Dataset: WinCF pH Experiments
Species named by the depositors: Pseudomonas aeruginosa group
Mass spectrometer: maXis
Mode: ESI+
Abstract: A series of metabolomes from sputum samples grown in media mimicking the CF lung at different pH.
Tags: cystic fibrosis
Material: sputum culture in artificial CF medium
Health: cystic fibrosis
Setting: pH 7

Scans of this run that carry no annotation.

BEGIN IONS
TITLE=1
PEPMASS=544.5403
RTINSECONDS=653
542.567 23
542.472 8
465.740 7
425.397 11
386.166 7
292.145 7
284.269 23
283.266 100
282.268 7
275.345 8
274.225 8
266.282 8
265.279 8
257.266 7
255.278 7
177.130 8
165.050 7
126.096 7
122.992 8
118.900 9
97.077 10
95.084 7
END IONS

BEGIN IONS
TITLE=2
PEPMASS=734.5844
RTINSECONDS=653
734.574 20
732.644 22
732.558 51
731.629 31
731.552 46
619.532 26
583.309 13
560.525 12
510.572 21
490.390 13
479.377 12
283.258 13
268.260 12
243.144 13
196.111 12
195.135 14
184.074 100
181.198 13
150.103 13
139.090 15
124.108 15
124.087 18
END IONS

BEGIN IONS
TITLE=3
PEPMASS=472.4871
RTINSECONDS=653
472.490 100
470.477 13
470.378 50
470.173 9
430.391 12
429.418 13
427.316 11
423.388 10
421.231 13
407.342 12
403.360 12
389.050 13
341.206 12
312.794 11
298.313 10
296.294 13
245.110 11
207.209 12
167.179 12
137.130 11
129.088 10
123.036 10
END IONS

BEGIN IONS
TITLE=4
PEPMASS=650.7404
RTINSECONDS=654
648.656 15
647.733 11
647.566 8
632.715 9
535.503 8
327.393 8
310.359 15
286.355 11
283.329 8
282.322 37
272.194 10
270.753 9
265.312 36
264.306 100
264.069 8
255.868 8
252.309 18
210.139 10
150.146 8
137.166 8
113.090 10
96.997 11
END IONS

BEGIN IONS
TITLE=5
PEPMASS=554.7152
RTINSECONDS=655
554.713 100
552.781 6
552.730 8
551.790 9
493.693 10
492.696 13
485.054 5
465.860 5
464.661 5
412.175 5
311.387 87
283.346 5
273.333 4
244.153 5
227.210 5
215.192 5
183.149 5
153.104 5
133.126 5
111.151 5
106.118 5
100.966 5
END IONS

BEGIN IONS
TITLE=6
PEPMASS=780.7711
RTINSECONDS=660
664.664 33
663.652 100
623.864 11
608.575 29
607.574 66
592.300 12
552.499 11
551.496 27
495.417 13
494.685 18
466.670 10
295.364 12
264.334 11
244.198 11
184.139 11
124.124 28
123.125 40
122.133 16
121.112 22
118.161 12
118.123 59
116.104 17
END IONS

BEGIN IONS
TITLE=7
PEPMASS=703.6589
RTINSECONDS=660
701.808 19
701.619 100
697.460 15
687.645 15
685.648 37
681.554 15
644.695 13
607.578 27
607.569 25
563.786 16
551.497 18
510.713 13
339.387 23
310.365 16
285.344 19
227.269 12
184.129 45
177.160 12
167.153 13
166.147 21
163.044 12
133.143 13
END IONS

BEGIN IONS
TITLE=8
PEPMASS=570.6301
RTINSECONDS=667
568.631 18
567.703 13
550.416 16
522.642 13
369.410 11
331.231 12
312.345 26
311.342 100
293.259 10
285.145 10
283.339 25
283.304 23
258.325 10
257.304 10
249.925 10
241.252 11
217.098 11
207.167 11
138.146 11
133.111 15
124.102 10
104.086 12
END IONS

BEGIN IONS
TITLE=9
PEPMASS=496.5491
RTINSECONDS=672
496.548 95
494.536 100
493.332 4
479.534 7
478.540 12
315.205 4
284.300 5
282.333 6
280.972 5
272.298 6
270.284 5
268.302 12
258.280 7
256.265 6
254.287 13
242.243 7
240.268 8
237.047 4
210.975 4
132.103 4
126.127 4
109.104 4
END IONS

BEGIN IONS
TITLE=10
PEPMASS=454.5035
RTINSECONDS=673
454.505 100
452.517 6
437.494 4
436.497 10
392.475 5
302.252 4
282.320 8
282.103 4
258.280 5
255.291 5
254.290 12
230.249 6
227.172 4
226.255 20
212.244 7
202.217 9
184.206 4
173.921 5
156.053 4
133.109 4
127.152 4
109.123 4
END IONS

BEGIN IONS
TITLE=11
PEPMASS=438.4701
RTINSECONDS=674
438.472 100
436.427 8
435.452 7
420.305 9
408.445 9
379.254 9
352.387 8
327.171 9
270.304 7
257.144 7
235.032 8
214.233 8
212.228 10
209.097 9
201.211 11
186.178 8
152.151 8
124.084 10
122.064 9
112.112 10
105.887 11
87.116 10
END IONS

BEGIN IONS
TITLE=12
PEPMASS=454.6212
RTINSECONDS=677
452.510 74
439.470 69
428.314 71
411.281 65
395.368 76
329.205 100
327.379 64
323.202 85
312.913 64
306.379 97
286.182 75
241.850 71
227.082 78
211.149 64
177.202 85
156.180 67
124.118 72
75.109 81
END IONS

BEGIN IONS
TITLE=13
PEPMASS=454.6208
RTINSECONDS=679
452.988 71
438.458 83
411.482 64
399.231 86
394.960 75
329.270 82
325.353 84
313.332 72
308.292 67
299.090 67
258.162 74
255.209 82
254.305 64
253.171 87
226.232 64
187.095 71
183.222 67
154.199 82
101.091 79
98.952 100
87.890 99
67.927 96
END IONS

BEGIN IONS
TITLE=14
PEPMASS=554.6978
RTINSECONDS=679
554.700 82
552.757 37
552.696 32
551.757 27
535.553 25
534.686 38
510.606 27
493.683 77
492.687 54
459.745 25
443.358 27
439.695 26
312.386 38
311.376 100
285.318 26
283.356 29
273.219 32
270.214 26
255.165 24
225.270 33
163.194 27
152.152 27
END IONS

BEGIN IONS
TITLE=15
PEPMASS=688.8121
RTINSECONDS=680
688.808 100
686.794 14
686.727 12
686.630 23
685.619 17
647.807 12
627.733 12
619.704 31
574.989 14
562.657 11
432.511 12
356.160 11
343.171 12
342.111 12
313.372 11
296.190 11
279.340 12
279.297 16
167.106 11
166.151 16
133.130 12
132.141 11
END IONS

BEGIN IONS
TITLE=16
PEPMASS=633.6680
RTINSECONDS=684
633.663 61
631.789 65
631.729 50
631.659 100
629.673 42
573.637 53
572.593 53
563.677 49
563.606 76
562.668 67
511.575 44
482.691 47
473.510 45
313.356 46
308.372 54
282.350 48
250.305 44
205.210 58
177.139 44
147.134 53
140.945 53
130.130 41
END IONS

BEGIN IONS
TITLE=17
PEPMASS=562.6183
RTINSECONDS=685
562.621 100
560.676 23
560.593 23
560.500 14
559.676 19
559.609 19
559.565 16
547.607 13
528.842 14
463.984 14
459.482 13
325.242 14
316.330 13
295.364 13
294.362 14
293.238 13
284.343 16
264.314 13
178.041 17
175.186 13
149.052 17
124.113 13
END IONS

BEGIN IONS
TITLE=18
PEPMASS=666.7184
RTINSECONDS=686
664.752 12
663.676 16
632.689 15
619.865 13
384.429 15
310.306 18
309.320 21
284.300 15
283.287 30
282.350 19
282.315 27
265.297 35
264.298 100
262.293 22
254.316 12
252.296 33
196.130 14
159.106 12
153.194 13
145.096 13
128.097 12
109.113 13
END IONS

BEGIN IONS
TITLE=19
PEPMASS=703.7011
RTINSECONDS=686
701.668 51
701.660 26
643.648 22
643.561 17
641.657 31
561.553 17
463.439 16
341.350 15
340.330 19
339.320 15
305.169 17
282.313 15
270.809 15
264.264 16
223.095 17
209.050 15
184.094 100
163.016 18
136.114 15
135.014 15
124.100 29
117.099 15
END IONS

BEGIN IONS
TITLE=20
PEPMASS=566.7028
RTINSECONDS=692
566.708 34
564.712 17
564.665 17
564.490 21
548.690 15
521.665 17
520.671 32
384.410 23
311.339 100
286.353 15
284.332 27
283.312 24
282.322 21
277.218 17
267.263 15
264.312 21
226.284 17
211.232 18
177.137 15
141.112 16
122.913 15
104.084 30
END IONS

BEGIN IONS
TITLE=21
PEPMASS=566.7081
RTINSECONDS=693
566.709 58
564.624 19
539.170 14
518.599 12
389.162 16
311.340 100
296.346 13
286.350 13
285.336 15
282.321 16
265.309 12
264.310 14
263.305 15
261.033 16
205.119 13
185.002 20
157.815 15
150.110 12
133.102 13
123.142 18
122.100 17
111.134 12
END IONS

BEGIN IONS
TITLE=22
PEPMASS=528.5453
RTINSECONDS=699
528.540 58
526.822 16
526.665 13
526.567 33
526.519 19
526.316 13
525.575 100
508.731 13
507.577 12
507.546 15
493.540 13
467.340 12
287.306 12
283.320 22
279.151 13
273.292 15
268.302 12
264.121 12
262.254 12
259.276 13
163.140 14
111.114 16
END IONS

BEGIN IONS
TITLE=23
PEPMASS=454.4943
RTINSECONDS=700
454.498 64
452.482 100
451.432 18
396.443 13
387.181 11
351.332 11
325.330 13
311.337 12
269.299 11
258.921 11
258.278 13
256.263 14
255.284 11
254.316 12
254.286 36
230.244 20
228.229 11
227.261 12
226.253 29
202.209 12
130.968 14
127.080 13
END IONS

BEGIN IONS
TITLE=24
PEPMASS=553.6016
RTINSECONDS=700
553.604 25
551.636 16
551.597 22
551.556 18
550.571 17
534.566 21
520.571 17
511.554 32
510.557 48
493.556 35
492.557 23
464.529 14
297.230 16
296.326 24
284.293 33
283.316 17
282.312 100
270.312 22
268.301 18
256.268 17
254.282 84
226.245 18
END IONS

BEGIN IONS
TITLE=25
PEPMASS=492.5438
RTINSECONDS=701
492.544 100
490.520 31
490.304 44
478.535 97
468.140 32
464.497 30
460.887 35
357.977 33
322.340 31
284.329 34
282.315 33
272.282 47
268.270 31
266.135 29
254.281 60
244.260 34
231.064 39
226.248 34
205.109 35
163.037 37
158.966 41
121.067 32
END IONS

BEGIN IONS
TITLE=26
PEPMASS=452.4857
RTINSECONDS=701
452.487 100
437.501 4
386.940 4
317.212 4
284.300 4
275.187 4
258.290 6
256.271 6
255.282 3
254.292 6
231.264 3
230.253 6
228.233 13
226.261 6
226.214 4
214.253 4
200.222 4
151.101 3
142.164 4
126.132 3
111.112 3
110.104 4
END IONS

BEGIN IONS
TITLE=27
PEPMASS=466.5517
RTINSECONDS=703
466.552 100
450.513 2
442.948 3
429.815 4
359.310 2
355.237 2
301.117 3
287.191 3
270.333 2
254.291 4
244.278 2
243.302 4
242.291 4
240.279 7
235.089 2
226.262 2
215.054 3
214.265 3
176.079 3
171.147 2
138.137 2
125.024 3
END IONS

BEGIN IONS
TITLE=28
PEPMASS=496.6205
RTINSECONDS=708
494.734 25
469.850 23
465.825 22
456.663 22
453.555 29
453.528 22
452.550 43
401.342 22
334.085 22
286.359 41
272.339 100
272.306 23
258.319 56
244.303 38
239.271 26
226.288 34
219.021 26
214.100 25
158.981 24
125.078 20
114.149 24
111.128 24
END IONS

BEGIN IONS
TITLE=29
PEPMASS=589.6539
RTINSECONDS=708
587.635 9
587.597 10
586.678 8
542.577 7
541.670 6
504.369 6
326.387 7
326.364 9
325.371 43
311.197 6
310.337 7
309.344 19
308.343 100
307.356 10
301.331 6
295.975 7
271.152 6
256.297 5
207.210 6
139.136 6
124.105 7
124.062 6
END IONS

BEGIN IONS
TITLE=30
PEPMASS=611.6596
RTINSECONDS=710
611.656 100
609.713 9
591.640 7
544.632 12
501.428 7
491.519 8
400.887 8
354.300 8
351.400 7
347.289 9
325.377 9
318.738 7
289.217 7
281.340 7
280.350 7
263.958 9
169.079 9
167.167 7
164.148 9
111.137 7
109.120 8
97.128 8
END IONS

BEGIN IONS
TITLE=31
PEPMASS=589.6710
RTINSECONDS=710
587.631 7
587.572 7
586.650 7
327.394 7
326.380 11
325.377 40
324.374 8
323.379 7
309.351 25
309.238 7
308.349 100
308.227 7
307.362 33
285.990 5
256.308 5
240.287 5
193.034 6
149.047 5
148.119 5
133.903 7
126.080 6
110.090 6
END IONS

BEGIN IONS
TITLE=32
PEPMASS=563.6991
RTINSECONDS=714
561.712 16
561.657 23
560.661 23
545.741 20
520.727 15
510.687 22
470.809 17
458.540 16
325.406 28
309.373 38
308.378 71
283.356 24
282.353 100
281.324 15
276.245 18
193.061 14
149.062 15
111.107 15
109.129 15
109.102 16
105.099 15
97.128 17
END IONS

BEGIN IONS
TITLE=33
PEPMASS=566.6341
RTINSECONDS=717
564.692 4
549.611 4
508.601 4
325.367 5
311.340 24
310.359 4
309.347 6
308.341 13
307.367 4
299.349 6
293.337 4
283.328 9
282.318 28
266.312 4
265.311 18
264.307 100
253.302 4
252.305 17
237.273 4
236.271 14
135.137 5
121.120 5
END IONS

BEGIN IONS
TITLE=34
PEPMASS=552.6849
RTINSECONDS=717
552.691 60
550.711 38
550.668 39
549.681 25
534.676 35
534.634 31
508.620 18
492.686 18
476.080 17
314.270 18
297.268 26
286.323 19
282.316 19
268.333 36
267.240 18
256.299 29
254.320 100
226.289 22
165.147 18
136.141 17
123.138 19
80.034 18
END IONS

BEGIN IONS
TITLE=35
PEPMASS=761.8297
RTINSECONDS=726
761.822 42
759.840 13
759.783 27
758.787 14
757.881 10
757.833 9
639.700 9
619.686 9
547.643 8
539.748 17
522.567 9
519.599 9
510.696 16
414.404 9
252.192 9
245.154 9
228.162 9
185.127 9
184.182 9
184.123 100
132.141 9
131.121 9
END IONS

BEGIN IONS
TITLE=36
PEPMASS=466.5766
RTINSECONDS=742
446.498 23
424.460 25
414.416 25
396.476 33
392.453 29
319.938 41
284.328 33
270.325 35
258.320 60
256.318 34
244.305 35
242.285 100
229.269 25
228.267 27
216.961 24
216.262 24
214.243 23
209.061 23
135.021 34
110.093 25
107.099 29
102.112 31
END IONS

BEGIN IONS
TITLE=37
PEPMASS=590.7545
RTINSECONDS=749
590.752 39
588.745 45
588.699 100
587.762 47
529.672 48
528.661 46
464.660 57
421.107 46
339.684 47
326.245 52
325.211 43
319.358 52
308.317 41
306.364 62
245.116 46
205.154 46
198.192 37
166.146 43
153.155 55
149.178 38
136.159 38
124.128 75
END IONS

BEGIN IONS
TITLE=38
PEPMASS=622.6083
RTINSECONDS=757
620.674 17
620.541 24
620.510 31
619.773 19
619.529 17
559.495 19
520.579 21
510.568 23
508.562 17
383.692 20
339.293 29
322.325 22
282.277 31
279.157 17
265.274 22
264.266 100
262.258 18
252.262 27
123.041 21
115.050 21
109.102 17
97.100 18
END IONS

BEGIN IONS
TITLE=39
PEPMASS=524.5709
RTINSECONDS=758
524.569 100
522.590 41
521.578 10
521.533 6
507.563 17
506.553 8
482.543 6
482.497 6
464.511 7
423.018 5
286.304 7
282.312 10
272.296 14
270.312 5
268.301 28
257.103 5
256.294 7
254.278 10
226.250 6
139.060 6
124.088 5
111.112 5
END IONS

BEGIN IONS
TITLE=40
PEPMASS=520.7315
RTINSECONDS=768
517.456 53
504.650 51
499.783 49
493.929 53
493.664 68
492.701 100
491.654 62
471.562 51
471.424 49
470.069 54
464.654 57
309.268 53
305.257 70
284.355 71
282.311 60
269.340 49
265.333 87
221.180 57
185.038 63
166.143 63
148.990 50
124.136 67
END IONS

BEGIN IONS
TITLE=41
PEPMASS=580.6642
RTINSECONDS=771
578.684 14
578.650 23
538.612 20
536.595 14
521.611 31
520.602 41
511.594 20
510.583 21
492.578 47
461.558 16
379.873 15
312.328 14
311.312 24
283.333 21
282.330 100
268.319 39
264.283 24
255.301 21
254.297 57
252.289 13
250.267 19
140.158 14
END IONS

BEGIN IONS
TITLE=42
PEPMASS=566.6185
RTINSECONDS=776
564.614 25
512.602 12
511.561 19
510.560 20
505.476 13
492.544 17
483.539 16
337.042 15
311.292 100
297.297 13
294.243 14
282.320 48
282.285 18
280.306 15
264.263 20
247.129 13
178.099 13
177.164 13
158.962 13
148.983 13
123.088 13
120.984 14
END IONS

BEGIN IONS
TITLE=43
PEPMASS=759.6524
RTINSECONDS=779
757.679 10
757.626 12
757.295 7
756.549 7
614.549 6
605.540 6
551.520 5
541.625 7
538.207 5
494.575 8
370.353 6
343.039 7
305.197 6
225.185 8
184.072 100
179.135 7
155.010 5
146.982 6
125.130 6
104.101 6
95.088 8
93.002 6
END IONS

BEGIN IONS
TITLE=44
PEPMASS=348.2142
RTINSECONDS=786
332.145 7
275.037 7
264.140 8
249.134 7
248.149 10
231.141 23
230.140 100
222.158 8
207.132 7
206.142 27
192.075 7
190.127 9
176.147 9
167.106 10
166.123 13
165.117 18
161.130 7
151.046 7
148.088 71
142.095 9
125.068 7
109.072 8
END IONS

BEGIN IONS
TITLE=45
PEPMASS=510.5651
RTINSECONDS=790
510.562 100
508.593 15
493.557 7
492.550 10
431.427 8
353.397 11
350.075 6
301.135 6
286.307 15
282.316 19
268.310 6
258.283 10
255.284 6
254.286 14
240.270 6
191.190 8
187.000 7
163.117 6
142.952 6
128.953 7
109.070 6
80.071 7
END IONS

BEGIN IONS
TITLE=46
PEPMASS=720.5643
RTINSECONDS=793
606.553 5
605.035 5
579.599 5
579.529 10
578.587 4
578.516 11
577.518 26
576.355 5
553.237 5
535.456 4
508.591 5
373.165 4
340.796 4
339.282 4
239.265 5
239.234 5
234.885 4
226.951 7
200.955 4
185.074 10
184.073 100
104.105 5
END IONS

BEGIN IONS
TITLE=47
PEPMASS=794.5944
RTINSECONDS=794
794.594 5
734.619 5
734.564 8
733.520 4
726.552 4
725.552 6
667.488 5
607.554 8
606.548 17
605.540 7
473.866 5
418.198 5
417.202 5
366.136 7
338.293 5
226.960 4
185.072 11
184.072 100
163.998 5
162.953 5
125.127 4
66.958 4
END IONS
